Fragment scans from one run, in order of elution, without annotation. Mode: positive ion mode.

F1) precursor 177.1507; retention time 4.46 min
strong (>30%): 117.9308 141.9634 146.9571 149.1362 158.1154 158.9587 161.0590

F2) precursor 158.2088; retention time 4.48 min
strong (>30%): 97.9663 100.9469 101.8586 105.0422 111.0167 113.0894 116.0028 136.1168 138.0576 141.0902 148.0280 156.0992

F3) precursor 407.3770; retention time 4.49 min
strong (>30%): 136.0936 155.0679 160.9887 163.0453 191.9035 197.0763 222.0788 293.1616 293.2195 315.1219 323.0557 331.2474 333.1043 340.9438 349.1347 369.2607 371.2365 372.2494 389.2320 391.2761 400.1787 405.2198

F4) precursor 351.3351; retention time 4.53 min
strong (>30%): 168.9808 179.0013 180.0788 200.9250 206.1229 215.1416 281.1814 289.1824 298.1747 299.1617 305.1735 317.1603 320.1940 341.1794 349.1909 349.2303
medium (5-30%): 147.9773 155.8769 201.0322 290.7242 291.9469 315.1647

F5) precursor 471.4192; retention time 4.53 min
strong (>30%): 125.0900 131.0847 133.0812 173.1371 176.0820 199.0902 248.1635 259.0995 270.0881 311.1328 352.1646 353.1848 357.1224 361.1537 371.2216 379.1656 399.1528 413.2576 453.2290 457.2753 458.4207 469.2849

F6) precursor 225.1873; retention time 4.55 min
strong (>30%): 93.9416 109.0154 121.0680 135.0847 137.0543 141.9617 144.9911 151.1484 153.9798 161.0218 171.0593 179.0573 184.0929 193.0994 195.1233 199.1606 201.9816 202.0975 203.1172 207.0401 207.1364 223.0887

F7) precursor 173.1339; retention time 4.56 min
strong (>30%): 105.0709 107.0856 133.0629 141.0621 153.9650 154.9592 158.1211 160.0914

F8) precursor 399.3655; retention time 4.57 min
strong (>30%): 120.1065 141.0881 167.0696 167.1056 194.0047 199.0707 223.2105 260.1097 261.0573 267.1921 314.1237 323.1029 340.1991 340.9703 357.1717 361.1654 364.2199 364.2693 376.1650 383.2493 396.2039 397.2213

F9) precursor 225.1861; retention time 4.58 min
strong (>30%): 109.0629 125.0900 133.0881 154.9615 163.1142 166.0602 173.0925 175.1485 177.0710 178.0096 178.9773 185.1039 185.9767 186.9593 195.2065 203.1142 206.1057 207.1341 208.1448 209.0846 210.1564 213.1527

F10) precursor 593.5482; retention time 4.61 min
strong (>30%): 104.9341 135.0857 163.0657 177.1079 181.0436 189.0858 234.0655 318.1779 324.2730 336.1913 370.9990 379.1938 382.8008 433.2836 455.2347 470.2844 477.3064 521.2665 540.4627 557.2921 577.2098 591.3911

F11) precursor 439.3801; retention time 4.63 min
strong (>30%): 173.0741 249.7960 278.0931 321.2235 349.9347 379.1222 380.0259 421.2566 437.2500 437.2785
medium (5-30%): 180.8829 190.0721 228.0192 247.1142 262.0802 287.0677 316.2923 391.1896 420.1628 423.2807 433.0889 435.6852

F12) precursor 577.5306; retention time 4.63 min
strong (>30%): 121.0634 181.1239 199.1209 207.0579 229.1023 253.0459 276.9660 306.1752 316.1897 317.0678 323.0844 363.2082 364.2268 379.2117 435.2782 449.2509 463.2730 514.0000 537.4783 539.5285 557.3062 575.3162

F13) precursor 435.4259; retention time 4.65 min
strong (>30%): 315.1713 415.2399 433.2123 433.2538
medium (5-30%): 97.0525 145.1081 177.0760 218.1051 227.1335 246.1609 250.1702 268.1486 277.1380 289.1515 294.1163 319.2114 335.0282 366.1088 403.2456 417.2600 418.2582 419.3553

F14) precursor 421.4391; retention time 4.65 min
strong (>30%): 419.2325 419.2685
medium (5-30%): 78.9439 136.1446 171.1213 292.2457 292.8924 293.1649 293.2399 331.1857 356.1861 357.7238 359.1931 359.9553 364.0670 368.2251 373.2212 373.6596 403.1417 403.2816 419.2193 419.6609

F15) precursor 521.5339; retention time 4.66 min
strong (>30%): 99.0446 130.9205 135.0694 154.0782 217.0602 219.0613 221.1100 236.0973 249.1358 251.1690 321.1627 323.2237 407.2010 407.2354 419.2422 462.9730 480.2101 485.2336 518.3014 519.2146 519.2883 519.3275

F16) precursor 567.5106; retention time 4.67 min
strong (>30%): 237.1594 460.7319 516.3571 550.2626 559.2897 564.3535 565.3709
medium (5-30%): 151.0378 160.1186 163.1113 203.1478 247.0733 322.0333 412.8523 432.7324 446.2524 456.1729 463.1612 513.3004 529.3568 548.3411 560.2784

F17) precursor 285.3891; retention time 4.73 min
strong (>30%): 197.2100 211.0451 240.2308 241.2275 242.0999 283.0990
medium (5-30%): 109.0710 153.8878 167.1409 211.1203 217.0979 223.1026 237.1867 243.0731 246.0949 249.1794 261.2395 265.2559

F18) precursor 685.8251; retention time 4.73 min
strong (>30%): 115.1020 153.0915 237.1468 240.2309 245.0659 307.2653 315.1001 334.7144 337.1727 343.2875 355.1197 365.2831 366.2796 385.1277 492.9429 547.2785 572.2150 639.2211 667.0529 667.2482 671.4440 682.3887

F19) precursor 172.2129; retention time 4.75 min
strong (>30%): 98.9356 110.9746 111.0082 135.9402 140.1131 147.0826 155.1098 156.0977 156.1176 159.0954

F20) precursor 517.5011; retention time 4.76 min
strong (>30%): 125.0986 150.1294 166.1264 183.1027 262.8857 296.1808 296.8044 301.1846 336.1834 338.1675 387.2357 415.4357 444.0773 444.2618 445.9327 451.1163 461.8171 473.2401 490.1505 497.2736 515.2905 515.8188

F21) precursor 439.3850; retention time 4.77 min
strong (>30%): 109.1192 143.0661 183.8579 191.0777 240.1047 265.1303 287.1961 289.1046 289.1418 293.2097 315.1577 317.7524 352.2094 376.1956 385.2344 390.2263 407.1317 410.2131 420.2815 436.2715 437.2492 437.2861

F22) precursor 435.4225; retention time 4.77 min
strong (>30%): 233.1077 257.1461 359.2012 375.2043 377.2461 433.2585
medium (5-30%): 141.0195 151.0675 166.0678 171.1372 183.1301 251.1158 278.1133 305.1700 317.1638 319.1942 334.2024 335.1890 345.2050 350.9818 375.0694 377.1997

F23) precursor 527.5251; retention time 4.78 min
strong (>30%): 109.0631 127.1100 140.1347 140.8376 140.9179 147.1144 155.0829 171.1138 184.1170 239.0698 244.2667 291.1552 310.2173 341.2383 366.1856 368.2257 376.9756 439.3734 488.2285 524.7347 525.2676 525.3622

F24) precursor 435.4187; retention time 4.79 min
strong (>30%): 123.0819 125.0968 146.1122 154.0637 173.0534 188.0886 208.0875 239.0822 247.1428 276.1259 279.1997 298.9520 301.0959 303.0950 304.0068 352.6654 416.2669 433.2558 433.2875 433.3547
medium (5-30%): 215.1038 215.1417

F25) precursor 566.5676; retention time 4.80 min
strong (>30%): 137.1358 139.0369 157.0868 189.1599 192.9584 217.0900 269.1407 334.1371 342.1949 347.0489 412.2229 415.1411 439.2277 519.2158 529.6146 559.7855 563.3554 563.8134 564.3528 564.8171
medium (5-30%): 122.0377 219.1118

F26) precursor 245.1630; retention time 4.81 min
strong (>30%): 120.0845 131.0003 141.1281 145.1059 149.0078 150.9329 157.0517 162.1142 163.0683 179.9795 180.1291 181.1561 183.0600 190.0941 193.0798 202.1424 205.0813 207.0265 223.0318 239.0945 243.1420

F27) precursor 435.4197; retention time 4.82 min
strong (>30%): 135.0834 185.0983 189.1597 195.1730 223.0645 245.0821 245.1413 246.0831 293.1277 300.2294 323.2275 337.2065 351.3694 352.9191 376.9985 379.1188 391.2330 400.2545 402.6987 419.2701 433.2462 433.2817

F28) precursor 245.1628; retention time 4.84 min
strong (>30%): 114.9658 115.0896 120.0912 120.1065 132.1234 134.9980 139.0791 139.9769 151.0089 160.9838 161.9801 162.8855 172.0496 172.9696 184.1036 188.0176 202.9214 204.0000 217.1310 227.1759 234.0018 243.0895

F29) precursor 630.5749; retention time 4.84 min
strong (>30%): 123.0377 177.0578 177.0869 230.0493 238.1170 299.1996 321.1669 334.2098 367.2908 418.2646 419.1116 500.4039 522.0897 541.1620 559.3004 564.3189 610.5284 615.3478 627.8830 628.3868
medium (5-30%): 109.0964 271.0898

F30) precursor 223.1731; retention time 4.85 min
strong (>30%): 149.0227 177.0538
medium (5-30%): 82.0558 82.9921 109.0984 116.9608 117.0534 119.0880 121.0241 137.1008 138.0227 147.0589 149.1294 153.0896 154.0390 157.0718 165.0949 178.0535 186.0880 193.1159 195.1009 208.1046

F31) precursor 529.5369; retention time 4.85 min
strong (>30%): 109.1005 126.0980 149.1002 176.1164 177.0525 227.0560 231.1795 243.1578 245.1540 269.0720 291.1451 298.1473 298.2229 333.2101 356.1717 441.0937 444.2841 450.2601 453.2419 494.3069 497.2040 509.3643

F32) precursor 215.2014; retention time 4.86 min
strong (>30%): 97.0705 105.0533 111.0338 164.0816 174.1285 174.9882 178.0869 199.0989 203.1343 213.1371
medium (5-30%): 197.1578 213.0978

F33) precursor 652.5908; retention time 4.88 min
strong (>30%): 109.0965 171.1062 279.0138 336.2063 338.2675 344.2154 364.1366 373.1148 411.2018 435.2295 593.1941 617.3531 641.3945 642.3927 643.8259 649.3058 649.3589 649.4259 649.8875 650.3495 650.3952
medium (5-30%): 507.3908

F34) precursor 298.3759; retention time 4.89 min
strong (>30%): 103.9583 107.0692 111.0842 122.1060 129.0741 156.0139 165.0210 173.1138 234.1118 238.2494 243.0340 243.2109 247.1149 255.0988 257.2493 280.2593 281.2586 295.1112
medium (5-30%): 161.0952 264.2341 279.2299 281.2853

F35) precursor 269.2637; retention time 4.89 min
strong (>30%): 223.1319 228.2032 229.1411 267.1559
medium (5-30%): 158.9530 188.0260 203.1202 223.1661 224.1318 225.1294 229.2144 250.1868 267.1175 267.1793
weak (<5%): 81.9622

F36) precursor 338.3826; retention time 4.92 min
strong (>30%): 104.9977 109.0405 128.8934 151.0043 164.9776 175.0778 188.1162 225.1176 241.1640 255.1180 257.2456 279.1902 289.1831 317.7389 336.1705
medium (5-30%): 174.9988 244.9925 252.1612 286.2903 320.0594 336.2581

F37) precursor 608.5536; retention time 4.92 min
strong (>30%): 86.9040 111.0465 171.1337 237.1543 277.1855 279.3099 297.1454 316.1695 316.2770 323.1748 365.1438 365.2579 414.1571 527.0175 549.2106 575.3229 579.2801 597.3535 598.7374 599.2780 605.4022 606.8475

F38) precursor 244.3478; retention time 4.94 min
strong (>30%): 135.0027 162.0841 171.0306 182.8907 192.1328 208.0646 209.1524 227.0831 242.1660
medium (5-30%): 226.9302

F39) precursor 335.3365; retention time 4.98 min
strong (>30%): 97.9997 108.0843 111.0503 131.0002 155.0654 158.9576 220.0845 230.8913 237.1074 244.9947 258.0304 265.1300 274.1153 279.2357 288.1238 292.1404 299.2336 333.0934 333.1646 333.2022
medium (5-30%): 284.0311

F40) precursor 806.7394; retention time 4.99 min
strong (>30%): 171.1344 185.1605 193.0741 279.9777 317.0429 319.1475 339.2080 537.2704 559.2188 623.1149 630.1135 650.2930 709.8899 762.4203 773.4324 773.9262 786.8998 787.4525 803.4483 803.9513 804.4066 804.9786

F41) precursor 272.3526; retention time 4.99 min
strong (>30%): 118.9858 128.9630 139.0084 155.0976 218.0984 254.2443 255.2485
medium (5-30%): 158.9576 177.1634 224.2309 232.0179 253.1535 257.9537
weak (<5%): 183.8765

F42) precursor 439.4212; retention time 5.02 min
strong (>30%): 118.0913 122.0377 131.0506 230.2486 245.0699 251.1254 261.1601 265.1435 277.1585 280.1515 309.0725 315.1932 323.1529 325.1448 331.1864 341.2495 353.0130 379.3170 420.2774 422.2994 424.1621 437.2532

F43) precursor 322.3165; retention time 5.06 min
strong (>30%): 140.0370
medium (5-30%): 129.0470 140.0667 140.9866 141.0397 141.0552 142.0327 143.0402 146.8783 153.0948 161.0927 204.0288 204.9906 209.0073 213.0340 225.1414 252.1611 261.1862 275.1945 310.6667 320.1946 320.2195

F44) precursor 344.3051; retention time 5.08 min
strong (>30%): 162.0190
medium (5-30%): 116.9631 123.1217 126.8523 141.0551 156.0337 163.0215 163.9235 194.9677 227.1312 229.0425 240.2270 247.2368 249.9884 260.9770 283.1438 283.2510 284.1559 286.1755 289.1794 298.1819 342.1877

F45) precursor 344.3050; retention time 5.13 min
strong (>30%): 145.0177 162.0182 170.7994 240.2292 285.2039 299.2347 342.1661 342.2066
medium (5-30%): 207.9358 245.1358 254.2797 279.1703 282.2007 302.8427 304.1080 304.3232 306.2773 342.3064

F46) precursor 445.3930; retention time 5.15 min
strong (>30%): 167.1109 169.1597 171.1382 172.1413 199.1271 241.0744 245.1420 250.9650 265.1957 267.1306 293.2205 307.1797 308.1815 315.1795 360.1870 415.0930 418.2613 425.2919 427.2626 429.2557 434.7524 443.2579

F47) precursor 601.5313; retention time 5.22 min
strong (>30%): 227.1290 230.1165 233.1662 245.1392 309.1609 311.0461 319.1562 335.1902 397.2264 413.2129 415.2251 435.9156 466.1622 479.2276 500.2676 505.1621 548.8103 562.3324 583.3098 598.3608 599.3083 599.3752

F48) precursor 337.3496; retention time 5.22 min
strong (>30%): 131.0031 134.9314 147.9827 168.0695 217.0877 221.2000 254.0892 279.1772 295.1323 295.1938 319.2259 334.9097 335.1028 335.1859
medium (5-30%): 282.1008 296.2101 317.2146

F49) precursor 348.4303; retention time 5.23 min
strong (>30%): 154.9918 188.9826 205.1021 219.0212 232.1525 234.1548 238.1669 253.0692 272.1204 286.1156 289.0244 289.1375 301.1209 307.1418 311.1865 314.3291 317.3387 325.1171 328.1921 329.2817 331.2019 346.2570

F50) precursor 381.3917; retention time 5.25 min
strong (>30%): 123.9470 156.0763 195.0044 199.1218 209.0423 244.2086 254.1119 273.0832 286.1830 295.1836 297.1288 305.9956 321.2001 322.2531 323.1682 329.0977 344.2642 345.1508 349.1625 363.1091 364.2133 379.2185

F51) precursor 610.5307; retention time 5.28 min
strong (>30%): 207.1390 214.0637 253.0629 265.1637 267.0887 267.1602 308.2448 319.1882 334.1635 334.1890 344.8920 425.1926 475.2196 546.7889 552.8039 555.2341 557.6516 568.6876 578.3376 593.4376 607.3403 608.3818

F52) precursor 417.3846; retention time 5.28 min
strong (>30%): 119.0841 147.0688 195.1127 198.0449 219.0977 226.9338 228.1254 237.0136 252.1646 257.1629 286.6948 320.1417 331.1149 336.1849 338.8213 367.9940 369.2242 373.2231 399.7388 403.2756 415.2385 415.3247

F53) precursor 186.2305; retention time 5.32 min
strong (>30%): 89.9408 116.0740 122.0951 125.0592 127.0880 128.1062 128.9861 141.0388 142.0236 145.9490 152.1362 153.0875 154.1308 164.9394 170.0798
medium (5-30%): 167.0313

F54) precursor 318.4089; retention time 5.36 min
strong (>30%): 103.0514 106.9560 145.0872 168.1132 173.0459 187.9962 243.9285 247.2340 258.1913 258.9913 270.2768 282.2739 297.1627 298.2751 300.2882 301.2925 303.1579 316.3231
medium (5-30%): 235.0995 261.0995 283.2715 314.9466

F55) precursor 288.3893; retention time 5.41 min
strong (>30%): 270.2745 271.2737
medium (5-30%): 97.1020 123.0778 137.1315 144.1000 149.0739 153.0827 158.1189 179.0231 189.0537 195.0515 196.9598 215.0518 223.0713 240.2658 249.1496 252.2689 257.1596 259.0426 268.9096 281.1489

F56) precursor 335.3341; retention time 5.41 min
strong (>30%): 102.0901 130.9985 147.0280 184.9366 188.0208 203.1375 212.9936 219.9911 241.0839 244.7809 253.0628 281.0121 286.6846 302.2406 317.6754 320.2911 333.1849 333.3092
medium (5-30%): 243.0065

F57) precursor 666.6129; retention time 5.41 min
strong (>30%): 110.1050 111.0445 199.1662 200.1704 209.0594 227.1223 262.1199 343.1866 344.3045 377.1971 500.2362 503.0084 524.3626 572.6425 589.2903 600.8481 622.8594 652.1444 663.3848 663.8987 664.4106 664.8972

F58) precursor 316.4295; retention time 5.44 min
strong (>30%): 107.0858 108.9221 185.1126 189.0947 193.1136 213.0168 220.2154 222.0773 223.0683 245.0643 248.0859 254.0228 281.2175 296.2236 300.2863 303.1858
medium (5-30%): 281.9469 282.6958 309.6823

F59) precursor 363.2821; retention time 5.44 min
strong (>30%): 95.0870 130.9962 141.0979 145.0393 156.0986 193.0832 204.0788 205.1134 211.1447 213.1562 251.1197 255.1055 257.0096 266.1787 270.9726 306.0336 307.1765 331.2271 344.3156 345.2023 353.8331 361.1624

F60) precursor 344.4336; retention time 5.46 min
strong (>30%): 308.2917 309.2957
medium (5-30%): 95.0908 149.0909 163.0790 163.1425 171.1012 194.1214 232.2189 247.2371 271.9200 276.2719 278.2799 286.8293 290.2907 303.1544 304.2052 309.2620 309.3285 313.1592 324.1738 326.0719

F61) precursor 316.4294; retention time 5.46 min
strong (>30%): 107.0857 185.1125 188.0180 223.0563 227.2874 254.0037 269.2610 273.1321 275.1056 277.2054 280.0787 298.1445 300.2855 301.2173 301.2657
medium (5-30%): 106.0811 301.3036

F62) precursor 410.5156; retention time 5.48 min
strong (>30%): 75.9239 80.0691 119.0840 178.1004 211.1042 238.0623 239.1566 257.0255 273.1059 291.0847 316.7679 327.1040 336.1707 340.2951 360.2325 367.2383 369.3808 373.2305 375.2631 376.3239 377.7072 408.2237

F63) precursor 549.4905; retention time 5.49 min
strong (>30%): 213.1126 219.1329 281.1454 321.7100 354.1700 377.1908 405.2118 406.2980 491.3434 494.1041 510.6239 546.7885 547.3632
medium (5-30%): 123.0402 199.1693 227.1105 431.2744 467.2064 473.9447 486.0031 533.3914 534.5041

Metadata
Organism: Homo sapiens
MS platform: maXis
Preparation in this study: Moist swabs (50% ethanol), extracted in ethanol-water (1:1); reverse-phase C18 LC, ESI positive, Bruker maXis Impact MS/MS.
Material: skin swab
Extract: ethanol-water (1:1)
Clinical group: healthy
Method: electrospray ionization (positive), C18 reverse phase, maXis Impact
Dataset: 3D molecular analysis of skin surface -man -Woman. MS/MS Data
Repository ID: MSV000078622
